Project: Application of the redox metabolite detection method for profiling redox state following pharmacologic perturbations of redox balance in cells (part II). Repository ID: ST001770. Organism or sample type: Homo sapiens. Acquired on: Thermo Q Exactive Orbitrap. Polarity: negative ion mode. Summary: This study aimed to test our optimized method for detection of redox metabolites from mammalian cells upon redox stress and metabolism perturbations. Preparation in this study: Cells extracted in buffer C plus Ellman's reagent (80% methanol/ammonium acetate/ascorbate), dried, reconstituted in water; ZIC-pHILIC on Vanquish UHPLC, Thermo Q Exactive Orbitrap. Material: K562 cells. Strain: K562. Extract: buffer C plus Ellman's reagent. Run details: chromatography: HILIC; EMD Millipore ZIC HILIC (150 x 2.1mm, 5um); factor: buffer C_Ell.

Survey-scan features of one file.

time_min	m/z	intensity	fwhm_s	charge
2.81	384.964	7.5e4	12	-
2.85	178.984	2.8e5	19	-
2.85	284.957	1.9e5	47	-
2.85	407.002	1.7e5	18	1
2.85	469.957	1.7e5	31	-
2.85	96.970	1.3e5	82	-
2.85	170.009	1.3e5	13	-
2.85	218.985	1.1e5	50	-
2.85	348.978	9.2e4	7	-
2.85	310.003	8.3e4	12	-
2.85	324.949	7.2e4	43	-
2.85	253.145	6.1e4	19	-
2.85	185.046	6.1e4	9	-
2.85	228.932	6.0e4	9	-
2.89	122.003	5.4e5	84	-
2.89	122.995	3.6e5	78	-
2.89	209.046	2.3e5	17	-
2.89	149.994	1.6e5	54	-
2.89	262.974	1.6e5	54	-
2.89	242.013	1.4e5	10	-
2.89	121.983	1.3e5	60	-
2.89	149.000	1.3e5	13	-
2.89	185.112	1.2e5	80	-
2.89	144.030	1.1e5	17	-
2.89	194.049	7.9e4	11	-
2.89	844.578	7.8e4	15	-
2.89	162.993	7.6e4	43	-
2.89	143.916	6.7e4	11	-
2.89	169.124	6.6e4	9	-
2.89	159.066	6.1e4	9	-
2.91	468.954	8.5e5	37	-
2.92	188.986	5.5e5	11	-
2.92	397.948	4.8e5	14	1
2.92	188.093	2.6e5	15	-
2.92	150.002	2.3e5	69	-
2.92	122.007	2.1e5	65	-
2.92	181.991	2.0e5	67	-
2.92	306.965	1.6e5	26	-
2.92	400.164	1.5e5	18	-
2.92	167.989	1.3e5	15	-
2.92	171.067	1.1e5	60	-
2.92	84.009	9.9e4	22	-
2.92	273.092	9.0e4	13	-
2.92	470.949	8.5e4	30	-
2.92	330.168	7.7e4	17	-
2.92	213.186	6.5e4	17	-
2.92	362.900	6.4e4	6	-
2.92	206.047	6.3e4	30	-
2.96	134.061	4.8e5	15	-
2.96	200.033	1.7e5	17	-
2.96	156.067	1.6e5	22	-
2.96	157.051	7.3e4	11	-
2.96	90.971	7.2e4	22	-
2.96	92.022	6.6e4	17	-
2.96	761.551	6.2e4	9	-
3.00	194.011	5.6e5	86	-
3.00	224.978	4.6e5	57	-
3.00	178.984	2.6e5	15	-
3.00	179.992	2.5e5	71	-
3.00	133.995	1.9e5	37	-
3.00	423.124	1.9e5	18	1
3.00	149.001	1.7e5	37	-
3.00	442.933	1.6e5	16	-
3.00	172.041	1.4e5	11	-
3.00	424.023	1.2e5	11	1
3.00	133.087	1.2e5	22	-
3.00	125.036	1.1e5	11	-
3.00	255.051	1.0e5	6	-
3.00	135.002	1.0e5	47	-
3.00	228.205	9.4e4	4	-
3.00	111.020	9.1e4	15	-
3.00	244.946	8.9e4	11	-
3.00	78.011	7.9e4	52	-
3.00	329.155	7.8e4	12	-
3.00	168.050	7.6e4	17	-
3.00	199.134	7.5e4	15	-
3.00	357.062	7.4e4	14	-
3.00	214.072	6.5e4	11	-
3.00	144.976	6.4e4	11	-
3.03	188.035	2.5e5	13	-
3.03	135.030	1.9e5	82	-
3.03	137.036	1.2e5	15	-
3.03	130.051	7.7e4	13	-
3.03	114.056	7.3e4	26	-
3.03	96.977	7.2e4	22	-
3.03	236.125	6.9e4	9	-
3.03	155.108	6.9e4	9	-
3.03	112.986	6.7e4	37	-
3.03	306.156	6.1e4	10	-
3.07	116.929	8.0e5	45	-
3.07	328.152	3.5e5	16	-
3.07	415.008	1.8e5	19	1
3.07	130.931	1.6e5	19	-
3.07	168.082	1.5e5	80	-
3.07	200.166	1.0e5	13	-
3.07	144.046	8.9e4	15	-
3.07	161.046	7.2e4	15	-
3.07	262.166	6.7e4	9	-
3.07	390.139	6.6e4	13	-
3.09	245.093	9.4e4	12	-
3.10	366.971	1.0e6	14	-
3.10	81.046	6.4e5	19	-
3.10	275.980	1.6e5	13	-
3.10	165.078	1.4e5	13	-
3.10	368.966	1.0e5	10	-
3.10	322.981	9.4e4	15	-
3.10	244.156	8.9e4	12	-
3.10	228.932	7.4e4	5	-
3.14	165.019	3.5e5	101	-
3.14	80.965	2.5e5	93	-
3.14	105.936	1.7e5	17	-
3.14	143.916	1.2e5	17	-
3.14	123.902	1.1e5	13	-
3.14	219.969	1.1e5	41	-
3.14	102.064	8.8e4	24	-
3.14	107.934	8.5e4	22	-
3.14	598.213	8.5e4	9	-
3.14	315.079	8.1e4	28	2
3.14	807.600	8.0e4	15	-
3.14	320.881	7.6e4	8	-
3.14	235.134	7.4e4	9	-
3.14	254.698	6.3e4	6	-
3.14	509.147	6.2e4	9	2
3.14	298.003	6.1e4	23	-
3.16	365.082	1.8e5	15	-
3.17	117.056	8.2e5	28	-
3.17	729.091	3.0e5	13	1
3.17	599.021	2.6e5	15	-
3.17	415.024	2.1e5	15	-
3.17	198.990	1.4e5	19	-
3.17	75.009	9.1e4	78	-
3.17	287.998	7.0e4	15	-
3.17	303.108	6.5e4	6	-
3.17	480.996	6.0e4	16	-
3.17	125.036	6.0e4	11	-
3.19	521.992	1.6e5	14	1
3.19	533.993	6.3e4	9	-
3.21	375.032	9.3e5	15	1
3.21	161.989	8.7e5	90	-
3.21	127.030	2.5e5	11	-
3.21	165.997	1.5e5	58	-
3.21	379.144	1.4e5	16	-
3.21	490.882	1.3e5	34	-
3.21	223.980	9.2e4	22	-
3.21	391.005	7.8e4	13	-
3.21	564.139	7.8e4	15	1
3.21	621.005	7.7e4	11	1
3.21	122.025	7.7e4	9	-
3.21	88.264	7.5e4	13	-
3.21	79.957	6.7e4	9	-
3.21	83.014	6.5e4	13	-
3.25	396.999	9.3e5	25	-
3.25	223.985	8.7e5	55	-
3.25	322.908	8.7e5	33	1
3.25	176.039	8.6e5	15	-
3.25	378.989	4.9e5	14	1
3.25	290.979	3.6e5	19	-
3.25	288.109	3.1e5	15	1
3.25	179.989	2.7e5	78	-
3.25	111.009	2.4e5	28	-
3.25	189.068	2.1e5	30	-
3.25	558.836	2.0e5	16	1
3.25	87.009	1.0e5	60	-
3.25	687.205	9.7e4	27	-
3.25	135.045	7.1e4	9	-
3.25	241.145	6.5e4	11	-
3.25	492.876	6.4e4	11	-
3.27	685.205	6.2e5	51	-
3.27	462.900	2.1e5	19	-
3.28	342.097	7.9e5	29	-
3.28	151.964	5.4e5	30	-
3.28	392.986	4.1e5	19	1
3.28	144.067	2.5e5	13	-
3.28	133.058	1.7e5	30	-
3.28	177.997	1.3e5	13	-
3.28	148.024	1.3e5	71	-
3.28	185.155	1.3e5	47	-
3.28	101.024	1.2e5	45	-
3.28	320.913	8.6e4	6	-
3.28	151.000	8.5e4	13	-
3.28	600.025	8.5e4	15	-
3.28	130.015	8.4e4	15	-
3.28	481.894	8.4e4	6	-
3.28	460.330	7.8e4	6	-
3.28	248.974	6.6e4	9	-
3.28	329.094	6.4e4	11	-
3.30	414.920	1.1e5	14	-
3.32	168.966	2.8e5	28	-
3.32	178.984	2.7e5	13	-
3.32	123.009	2.5e5	15	-
3.32	148.988	1.4e5	13	-
3.32	639.198	1.3e5	30	-
3.32	224.986	1.1e5	15	-
3.34	480.891	2.2e5	18	-
3.35	152.971	7.8e5	36	-
3.35	400.949	3.5e5	19	-
3.35	216.933	2.9e5	30	-
3.35	686.208	2.6e5	43	-
3.35	267.124	2.3e5	28	-
3.35	242.013	2.2e5	6	-
